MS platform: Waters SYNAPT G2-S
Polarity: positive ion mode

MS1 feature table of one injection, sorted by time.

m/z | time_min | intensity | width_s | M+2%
305.111 | 1.82 | 1.6e3 | 5 | -
117.071 | 1.82 | 1.4e3 | 10 | -
173.096 | 1.82 | 1.4e3 | 8 | -
193.085 | 1.82 | 1.3e3 | 10 | -
327.157 | 1.82 | 1.3e3 | 9 | -
152.107 | 1.82 | 1.2e3 | 7 | -
129.070 | 1.82 | 8.3e2 | 22 | -
134.060 | 1.84 | 6.7e3 | 8 | -
271.060 | 1.84 | 6.6e3 | 4 | -
316.212 | 1.84 | 6.5e3 | 3 | -
175.148 | 1.84 | 5.9e3 | 3 | -
158.060 | 1.84 | 5.3e3 | 3 | -
372.127 | 1.84 | 3.2e3 | 5 | -
207.065 | 1.84 | 3.2e3 | 3 | -
132.045 | 1.84 | 2.8e3 | 6 | -
176.107 | 1.84 | 2.6e3 | 4 | -
229.155 | 1.84 | 2.2e3 | 7 | -
198.113 | 1.84 | 2.2e3 | 7 | -
153.091 | 1.84 | 2.1e3 | 4 | -
119.086 | 1.84 | 1.9e3 | 5 | -
360.200 | 1.84 | 1.8e3 | 5 | -
204.102 | 1.84 | 1.7e3 | 9 | -
253.118 | 1.84 | 1.4e3 | 15 | -
115.055 | 1.84 | 9.0e2 | 14 | -
387.163 | 1.85 | 5.2e3 | 6 | -
339.154 | 1.85 | 2.6e3 | 3 | -
276.159 | 1.85 | 2.6e3 | 3 | -
365.083 | 1.85 | 2.4e3 | 4 | -
423.162 | 1.85 | 1.9e3 | 6 | -
163.076 | 1.85 | 1.8e3 | 10 | -
242.139 | 1.85 | 1.5e3 | 5 | -
293.099 | 1.85 | 1.5e3 | 9 | -
283.111 | 1.85 | 1.3e3 | 13 | -
188.107 | 1.85 | 1.3e3 | 10 | -
324.228 | 1.85 | 7.8e2 | 9 | -
293.153 | 1.85 | 7.3e2 | 4 | -
222.113 | 1.85 | 7.1e2 | 11 | -
122.060 | 1.87 | 7.0e3 | 6 | -
181.134 | 1.87 | 6.2e3 | 3 | -
276.126 | 1.87 | 5.1e3 | 6 | -
206.081 | 1.87 | 4.6e3 | 3 | -
174.055 | 1.87 | 3.0e3 | 3 | -
489.290 | 1.87 | 2.5e3 | 4 | -
565.155 | 1.87 | 2.3e3 | 5 | -
248.050 | 1.87 | 1.8e3 | 5 | -
141.019 | 1.87 | 1.6e3 | 3 | -
135.081 | 1.87 | 1.4e3 | 11 | -
236.130 | 1.87 | 9.7e2 | 10 | -
189.127 | 1.89 | 6.6e3 | 5 | -
269.150 | 1.89 | 6.1e3 | 4 | -
409.183 | 1.89 | 6.1e3 | 7 | -
231.113 | 1.89 | 5.1e3 | 5 | -
214.086 | 1.89 | 4.1e3 | 6 | -
207.138 | 1.89 | 4.0e3 | 7 | -
261.091 | 1.89 | 4.0e3 | 4 | -
132.102 | 1.89 | 3.7e3 | 8 | -
243.134 | 1.89 | 3.4e3 | 5 | -
413.178 | 1.89 | 3.0e3 | 6 | -
232.134 | 1.89 | 3.0e3 | 7 | -
136.076 | 1.89 | 2.9e3 | 5 | -
295.150 | 1.89 | 2.9e3 | 7 | -
201.124 | 1.89 | 2.7e3 | 7 | -
168.081 | 1.89 | 2.6e3 | 9 | -
266.139 | 1.89 | 2.3e3 | 5 | -
123.044 | 1.89 | 1.8e3 | 8 | -
147.117 | 1.89 | 1.4e3 | 17 | -
211.133 | 1.89 | 1.2e3 | 6 | -
219.137 | 1.89 | 1.1e3 | 18 | -
145.029 | 1.92 | 6.4e3 | 4 | -
331.132 | 1.92 | 4.8e3 | 4 | -
143.073 | 1.92 | 3.1e3 | 11 | -
181.049 | 1.92 | 2.5e3 | 6 | -
193.122 | 1.92 | 1.9e3 | 8 | -
311.147 | 1.92 | 1.7e3 | 24 | -
151.039 | 1.92 | 1.4e3 | 8 | -
375.128 | 1.92 | 1.1e3 | 9 | -
345.159 | 1.93 | 5.2e3 | 5 | -
109.102 | 1.93 | 4.7e3 | 7 | -
161.108 | 1.93 | 4.7e3 | 5 | -
170.081 | 1.93 | 4.6e3 | 9 | -
162.091 | 1.93 | 4.2e3 | 5 | -
176.107 | 1.93 | 4.0e3 | 5 | -
209.129 | 1.93 | 3.9e3 | 7 | -
177.164 | 1.93 | 3.2e3 | 3 | -
148.076 | 1.93 | 3.1e3 | 9 | -
176.071 | 1.93 | 2.8e3 | 6 | -
128.071 | 1.93 | 2.6e3 | 5 | -
253.154 | 1.93 | 2.3e3 | 4 | -
132.081 | 1.93 | 2.1e3 | 6 | -
247.110 | 1.93 | 2.1e3 | 6 | -
241.103 | 1.93 | 1.8e3 | 8 | -
336.102 | 1.93 | 1.5e3 | 4 | -
243.113 | 1.93 | 1.2e3 | 7 | -
158.097 | 1.95 | 7.1e3 | 6 | -
173.133 | 1.95 | 1.9e3 | 8 | -
252.122 | 1.95 | 1.7e3 | 8 | -
425.178 | 1.95 | 1.7e3 | 6 | -
295.117 | 1.95 | 1.5e3 | 5 | -
170.061 | 1.95 | 1.3e3 | 10 | -
270.134 | 1.95 | 1.1e3 | 9 | -
295.075 | 1.95 | 9.8e2 | 5 | -
266.150 | 1.95 | 9.0e2 | 9 | -
215.104 | 1.95 | 8.6e2 | 8 | -
179.049 | 1.97 | 3.3e3 | 4 | -
131.086 | 1.97 | 2.9e3 | 5 | -
191.107 | 1.97 | 2.9e3 | 5 | -
454.233 | 1.97 | 2.5e3 | 4 | -
147.044 | 1.97 | 2.1e3 | 4 | -
305.150 | 1.97 | 1.3e3 | 5 | -
148.039 | 1.97 | 9.5e2 | 7 | -
162.022 | 1.97 | 9.1e2 | 7 | -
224.092 | 1.97 | 7.4e2 | 5 | -
179.107 | 1.99 | 4.8e3 | 4 | -
373.149 | 1.99 | 4.3e3 | 5 | -
240.122 | 1.99 | 4.0e3 | 6 | -
367.133 | 1.99 | 1.6e3 | 12 | -
125.097 | 1.99 | 1.5e3 | 4 | -
135.117 | 1.99 | 1.2e3 | 13 | -
326.160 | 1.99 | 9.2e2 | 7 | -
387.109 | 1.99 | 7.6e2 | 8 | -
441.173 | 1.99 | 7.5e2 | 13 | -
302.150 | 2.00 | 7.7e3 | 6 | -
133.101 | 2.00 | 2.9e3 | 15 | -
243.135 | 2.00 | 2.9e3 | 3 | -
177.091 | 2.00 | 2.5e3 | 5 | -
296.161 | 2.00 | 2.2e3 | 5 | -
360.153 | 2.00 | 1.8e3 | 4 | -
302.197 | 2.00 | 1.4e3 | 5 | -
206.046 | 2.00 | 1.3e3 | 5 | -
207.065 | 2.00 | 1.3e3 | 12 | -
161.096 | 2.00 | 1.1e3 | 7 | -
233.117 | 2.00 | 1.0e3 | 5 | -
278.102 | 2.00 | 4.1e2 | 7 | -
151.112 | 2.02 | 5.1e3 | 6 | -
123.117 | 2.02 | 3.9e3 | 5 | -
244.100 | 2.02 | 3.3e3 | 5 | -
177.103 | 2.02 | 2.4e3 | 7 | -
159.092 | 2.02 | 2.3e3 | 7 | -
195.077 | 2.02 | 2.2e3 | 5 | -
310.124 | 2.02 | 2.1e3 | 4 | -
248.127 | 2.02 | 2.0e3 | 7 | -
153.055 | 2.02 | 1.6e3 | 5 | -
105.070 | 2.02 | 1.6e3 | 24 | -
216.138 | 2.02 | 1.1e3 | 6 | -
125.060 | 2.02 | 1.1e3 | 5 | -
337.163 | 2.02 | 6.4e2 | 12 | -
131.049 | 2.04 | 6.3e3 | 4 | -
236.091 | 2.04 | 2.6e3 | 7 | -
196.096 | 2.04 | 2.5e3 | 6 | -
390.202 | 2.04 | 1.7e3 | 4 | -
303.137 | 2.04 | 1.6e3 | 7 | -
262.109 | 2.04 | 1.4e3 | 5 | -
371.130 | 2.04 | 1.4e3 | 10 | -
280.117 | 2.04 | 1.2e3 | 22 | -
439.157 | 2.04 | 1.2e3 | 4 | -
342.191 | 2.04 | 1.1e3 | 8 | -
193.050 | 2.04 | 9.4e2 | 7 | -
145.030 | 2.04 | 7.8e2 | 15 | -
225.149 | 2.04 | 6.8e2 | 27 | -
204.950 | 2.04 | 6.0e2 | 4 | -
319.126 | 2.05 | 6.2e3 | 5 | -
192.102 | 2.05 | 4.8e3 | 4 | -
150.092 | 2.05 | 3.7e3 | 4 | -
237.124 | 2.05 | 3.4e3 | 4 | -
283.115 | 2.05 | 2.7e3 | 5 | -
206.081 | 2.05 | 2.1e3 | 6 | -
191.028 | 2.05 | 8.7e2 | 13 | -
103.009 | 2.05 | 8.7e2 | 7 | -
436.217 | 2.05 | 6.8e2 | 4 | -
210.111 | 2.07 | 4.9e3 | 4 | -
118.066 | 2.07 | 4.5e3 | 4 | -
294.145 | 2.07 | 4.4e3 | 5 | -
144.045 | 2.07 | 3.5e3 | 4 | -
316.126 | 2.07 | 3.3e3 | 7 | -
252.121 | 2.07 | 2.9e3 | 5 | -
242.139 | 2.07 | 2.8e3 | 5 | -
264.122 | 2.07 | 2.2e3 | 5 | -
296.083 | 2.07 | 2.0e3 | 4 | -
427.193 | 2.07 | 1.5e3 | 10 | -
137.096 | 2.07 | 1.5e3 | 14 | -
269.136 | 2.07 | 1.4e3 | 19 | -
599.324 | 2.07 | 8.1e2 | 6 | -
327.158 | 2.07 | 7.0e2 | 6 | -
276.085 | 2.07 | 6.1e2 | 11 | -
308.110 | 2.07 | 4.9e2 | 9 | -
198.073 | 2.09 | 4.5e3 | 4 | -
280.165 | 2.09 | 3.7e3 | 6 | -
263.089 | 2.09 | 3.4e3 | 6 | -
174.056 | 2.09 | 2.4e3 | 4 | -
251.089 | 2.09 | 2.3e3 | 6 | -
163.039 | 2.09 | 1.7e3 | 4 | -
239.090 | 2.09 | 1.4e3 | 7 | -
241.105 | 2.09 | 1.3e3 | 6 | -
123.044 | 2.09 | 1.2e3 | 10 | -
245.128 | 2.09 | 9.4e2 | 4 | -
395.095 | 2.09 | 9.2e2 | 5 | -
311.162 | 2.09 | 9.1e2 | 6 | -
243.113 | 2.11 | 7.2e3 | 4 | -
187.123 | 2.11 | 5.8e3 | 6 | -
249.110 | 2.11 | 5.1e3 | 5 | -
428.137 | 2.11 | 4.0e3 | 3 | -
390.115 | 2.11 | 3.0e3 | 5 | -
120.081 | 2.11 | 2.9e3 | 4 | -
233.136 | 2.11 | 2.5e3 | 4 | -
329.155 | 2.11 | 2.3e3 | 7 | -
193.086 | 2.11 | 2.0e3 | 5 | -
429.207 | 2.11 | 1.5e3 | 9 | -
282.132 | 2.11 | 1.5e3 | 10 | -
266.101 | 2.11 | 1.2e3 | 8 | -
279.082 | 2.11 | 1.1e3 | 6 | -
211.095 | 2.11 | 6.7e2 | 6 | -
177.127 | 2.11 | 5.9e2 | 9 | -
248.090 | 2.12 | 7.7e3 | 3 | -
209.117 | 2.12 | 7.4e3 | 5 | -
274.107 | 2.12 | 7.3e3 | 3 | -
149.096 | 2.12 | 7.1e3 | 4 | -
265.155 | 2.12 | 6.7e3 | 8 | -
191.107 | 2.12 | 6.2e3 | 4 | -
253.155 | 2.12 | 5.1e3 | 5 | -
154.123 | 2.12 | 4.3e3 | 5 | -
227.128 | 2.12 | 3.6e3 | 3 | -
131.086 | 2.12 | 3.1e3 | 5 | -
163.112 | 2.12 | 2.9e3 | 6 | -
167.107 | 2.12 | 2.7e3 | 5 | -
135.044 | 2.12 | 2.3e3 | 3 | -
162.092 | 2.12 | 2.3e3 | 5 | -
353.084 | 2.12 | 2.0e3 | 7 | -
121.102 | 2.12 | 1.8e3 | 7 | -
107.086 | 2.12 | 1.5e3 | 8 | -
325.126 | 2.12 | 1.3e3 | 4 | -
145.050 | 2.12 | 1.0e3 | 8 | -
250.143 | 2.12 | 9.0e2 | 4 | -
223.113 | 2.12 | 8.6e2 | 5 | -
235.097 | 2.12 | 7.1e2 | 13 | -
399.163 | 2.12 | 4.4e2 | 10 | -
365.157 | 2.14 | 4.7e3 | 6 | -
440.189 | 2.14 | 3.3e3 | 5 | -
267.120 | 2.14 | 2.7e3 | 12 | -
197.117 | 2.14 | 2.7e3 | 6 | -
223.144 | 2.14 | 2.5e3 | 8 | -
189.091 | 2.14 | 1.9e3 | 5 | -
209.154 | 2.14 | 1.1e3 | 16 | -
271.115 | 2.14 | 9.9e2 | 4 | -
246.114 | 2.14 | 6.9e2 | 7 | -
341.121 | 2.14 | 6.6e2 | 9 | -
195.065 | 2.14 | 6.1e2 | 8 | -
127.039 | 2.14 | 5.8e2 | 9 | -
594.301 | 2.14 | 5.6e2 | 18 | -
426.181 | 2.14 | 5.2e2 | 8 | -
211.144 | 2.16 | 6.9e3 | 4 | -
225.160 | 2.16 | 4.7e3 | 6 | -
332.207 | 2.16 | 3.3e3 | 5 | -
279.172 | 2.16 | 2.0e3 | 7 | -
309.131 | 2.16 | 1.3e3 | 5 | -
247.133 | 2.16 | 8.3e2 | 10 | -
221.117 | 2.16 | 5.2e2 | 7 | -
292.118 | 2.16 | 4.1e2 | 11 | -
147.081 | 2.19 | 2.4e3 | 7 | -
251.089 | 2.19 | 2.3e3 | 5 | -
121.029 | 2.19 | 6.6e2 | 11 | -
143.086 | 2.19 | 6.5e2 | 11 | -
592.298 | 2.20 | 5.8e3 | 19 | -
287.091 | 2.20 | 5.5e3 | 6 | -
205.122 | 2.20 | 1.1e3 | 10 | -
423.162 | 2.20 | 1.1e3 | 10 | -
217.123 | 2.20 | 9.7e2 | 11 | -
351.146 | 2.20 | 6.1e2 | 6 | -
181.123 | 2.20 | 5.6e2 | 10 | -
161.133 | 2.20 | 4.8e2 | 6 | -
239.139 | 2.22 | 7.0e3 | 6 | -
192.102 | 2.22 | 6.6e3 | 7 | -
279.134 | 2.22 | 5.0e3 | 5 | -
380.170 | 2.22 | 4.4e3 | 3 | -
355.173 | 2.22 | 3.9e3 | 4 | -
134.097 | 2.22 | 3.8e3 | 7 | -
222.131 | 2.22 | 3.7e3 | 4 | -
198.113 | 2.22 | 3.6e3 | 5 | -
165.091 | 2.22 | 3.0e3 | 7 | -
252.121 | 2.22 | 2.9e3 | 4 | -
259.105 | 2.22 | 1.5e3 | 4 | -
316.121 | 2.22 | 1.0e3 | 12 | -
209.129 | 2.22 | 1.0e3 | 5 | -
123.081 | 2.22 | 9.4e2 | 13 | -
235.133 | 2.22 | 9.4e2 | 47 | -
273.075 | 2.22 | 7.2e2 | 13 | -
201.125 | 2.22 | 6.6e2 | 13 | -
401.179 | 2.22 | 5.7e2 | 12 | -
684.213 | 2.24 | 3.7e3 | 4 | -
160.076 | 2.24 | 3.4e3 | 3 | -
193.122 | 2.24 | 2.5e3 | 4 | -
265.105 | 2.24 | 2.1e3 | 5 | -
175.112 | 2.24 | 1.8e3 | 4 | -
238.144 | 2.24 | 1.7e3 | 7 | -
293.147 | 2.24 | 1.2e3 | 8 | -
328.211 | 2.24 | 8.3e2 | 4 | -
133.065 | 2.24 | 7.9e2 | 17 | -
181.049 | 2.24 | 6.8e2 | 8 | -
307.119 | 2.24 | 6.6e2 | 10 | -
166.959 | 2.24 | 6.0e2 | 10 | -
211.096 | 2.24 | 5.6e2 | 9 | -
159.081 | 2.24 | 5.3e2 | 14 | -
159.117 | 2.24 | 5.2e2 | 10 | -
617.233 | 2.24 | 4.2e2 | 13 | -
223.095 | 2.25 | 4.4e3 | 3 | -
307.115 | 2.25 | 3.7e3 | 5 | -
251.126 | 2.25 | 2.2e3 | 5 | -
151.112 | 2.25 | 1.8e3 | 4 | -
180.102 | 2.25 | 1.8e3 | 5 | -
297.167 | 2.25 | 1.7e3 | 6 | -
301.121 | 2.25 | 1.7e3 | 5 | -
207.101 | 2.25 | 1.4e3 | 7 | -
463.255 | 2.25 | 1.3e3 | 14 | -
329.174 | 2.25 | 1.2e3 | 5 | -
365.117 | 2.25 | 1.2e3 | 7 | -
183.101 | 2.25 | 8.2e2 | 7 | -
194.118 | 2.25 | 6.5e2 | 7 | -
623.123 | 2.25 | 4.0e2 | 6 | -
184.097 | 2.27 | 4.1e3 | 3 | -
373.148 | 2.27 | 3.2e3 | 4 | -
197.117 | 2.27 | 2.2e3 | 3 | -
312.141 | 2.27 | 8.0e2 | 6 | -
351.137 | 2.29 | 5.1e3 | 4 | -
118.066 | 2.29 | 2.6e3 | 4 | -
306.131 | 2.29 | 2.6e3 | 4 | -
215.084 | 2.29 | 2.5e3 | 6 | -
191.107 | 2.29 | 1.9e3 | 5 | -
221.079 | 2.29 | 8.8e2 | 14 | -
286.104 | 2.29 | 7.2e2 | 6 | -
189.113 | 2.29 | 7.0e2 | 8 | -
1083.449 | 2.29 | 5.6e2 | 7 | -
221.117 | 2.29 | 5.4e2 | 19 | -
497.161 | 2.29 | 4.6e2 | 5 | -
267.080 | 2.31 | 7.0e3 | 4 | -
357.152 | 2.31 | 4.6e3 | 5 | -
153.090 | 2.31 | 2.3e3 | 6 | -
344.207 | 2.31 | 2.2e3 | 6 | -
193.086 | 2.31 | 2.2e3 | 5 | -
333.142 | 2.31 | 1.4e3 | 5 | -
274.107 | 2.31 | 1.1e3 | 7 | -
212.128 | 2.31 | 1.1e3 | 7 | -
288.121 | 2.31 | 6.1e2 | 4 | -
305.148 | 2.31 | 5.9e2 | 7 | -
383.129 | 2.31 | 5.2e2 | 11 | -
382.077 | 2.31 | 4.4e2 | 8 | -
327.203 | 2.32 | 5.4e3 | 3 | -
503.122 | 2.32 | 4.8e3 | 3 | -
239.126 | 2.32 | 3.9e3 | 4 | -
452.155 | 2.32 | 3.5e3 | 3 | -
256.077 | 2.32 | 3.2e3 | 10 | -
249.110 | 2.32 | 3.1e3 | 3 | -
103.055 | 2.32 | 1.9e3 | 3 | -
159.092 | 2.32 | 1.7e3 | 4 | -
269.173 | 2.32 | 1.7e3 | 8 | -
181.122 | 2.32 | 1.5e3 | 4 | -
311.183 | 2.32 | 9.9e2 | 11 | -
293.137 | 2.32 | 8.5e2 | 6 | -
337.163 | 2.32 | 8.5e2 | 39 | -
113.964 | 2.32 | 5.1e2 | 13 | -
287.055 | 2.32 | 3.8e2 | 4 | -
259.097 | 2.34 | 3.2e3 | 3 | -
167.071 | 2.34 | 3.0e3 | 5 | -
371.131 | 2.34 | 1.7e3 | 4 | -
146.060 | 2.34 | 1.6e3 | 6 | -
282.132 | 2.34 | 1.4e3 | 4 | -
455.095 | 2.36 | 7.6e3 | 3 | -
174.092 | 2.36 | 6.7e3 | 4 | -
376.150 | 2.36 | 6.6e3 | 5 | -
121.065 | 2.36 | 4.3e3 | 5 | -
490.171 | 2.36 | 4.1e3 | 3 | -
433.113 | 2.36 | 3.1e3 | 5 | -
123.044 | 2.36 | 2.8e3 | 4 | -
188.108 | 2.36 | 1.9e3 | 6 | -
160.076 | 2.36 | 1.9e3 | 6 | -
285.131 | 2.36 | 1.6e3 | 8 | -
293.150 | 2.36 | 1.5e3 | 10 | -
269.072 | 2.36 | 1.1e3 | 5 | -
195.100 | 2.36 | 1.0e3 | 12 | -
162.092 | 2.36 | 8.8e2 | 5 | -
335.146 | 2.36 | 5.5e2 | 16 | -
249.075 | 2.36 | 4.9e2 | 6 | -
326.196 | 2.37 | 3.3e3 | 6 | -
468.250 | 2.37 | 3.0e3 | 5 | -
250.066 | 2.37 | 2.9e3 | 7 | -
399.162 | 2.37 | 2.4e3 | 6 | -
369.152 | 2.37 | 2.1e3 | 8 | -
267.121 | 2.37 | 2.0e3 | 9 | -
328.175 | 2.37 | 1.2e3 | 13 | -
325.162 | 2.37 | 1.1e3 | 7 | -
211.131 | 2.37 | 1.1e3 | 4 | -
166.086 | 2.37 | 8.1e2 | 7 | -
177.091 | 2.37 | 6.5e2 | 7 | -
292.118 | 2.37 | 5.7e2 | 8 | -
275.100 | 2.39 | 2.3e3 | 5 | -
231.080 | 2.39 | 1.8e3 | 3 | -
568.202 | 2.39 | 1.7e3 | 3 | -
162.055 | 2.39 | 7.2e2 | 11 | -
231.138 | 2.39 | 4.1e2 | 6 | -
111.081 | 2.41 | 6.2e3 | 4 | -
180.139 | 2.41 | 4.9e3 | 5 | -
212.086 | 2.41 | 4.7e3 | 4 | -
